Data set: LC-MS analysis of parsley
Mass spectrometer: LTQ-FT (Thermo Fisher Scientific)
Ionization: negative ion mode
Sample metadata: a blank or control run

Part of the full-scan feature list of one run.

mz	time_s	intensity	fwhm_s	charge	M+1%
307.856	323	2.8e3	149	-	-
235.926	380	2.7e3	37	-	-
352.853	824	1.4e4	12	-	-
235.926	824	1.2e4	12	1	4
307.856	824	5.3e3	15	-	-
498.784	824	4.5e3	10	-	-
352.872	824	3.5e3	18	-	-
281.950	827	7.2e3	19	-	-
336.858	1190	3.4e3	12	-	-
327.974	1552	2.8e3	241	-	-
1075.612	2876	3.2e3	16	1	60
1119.638	2899	3.6e3	15	-	-
1163.666	2918	3.6e3	16	1	45
1207.691	2936	3.1e3	16	1	54
538.959	3432	2.9e3	77	1	17
294.982	3508	3.8e3	52	-	-
230.986	3517	6.5e3	35	1	9
230.986	3525	5.2e3	17	1	11
230.986	3540	2.9e3	38	-	-
261.153	3726	2.7e3	55	-	-
242.176	3729	3.0e3	12	-	-
242.176	3749	1.4e4	23	-	-
588.956	3829	4.2e3	43	1	20
540.975	3941	4.3e3	23	1	12
550.141	3967	2.8e3	235	1	28
275.168	3987	3.6e3	45	1	17
280.983	3995	2.5e4	31	1	6
344.979	3995	1.4e4	34	1	7
285.126	4000	4.6e3	28	1	20
280.983	4026	4.4e3	48	-	-
614.145	4066	2.7e3	40	-	-
405.268	4071	3.8e3	274	-	-
435.242	4071	2.9e3	299	-	-
614.148	4123	2.8e3	32	-	-
421.263	4166	3.5e3	336	-	-
614.140	4168	2.7e3	14	-	-
435.242	4174	2.8e3	14	-	-
614.152	4174	2.7e3	23	-	-
614.122	4202	2.9e3	23	-	-
614.154	4214	2.9e3	22	-	-
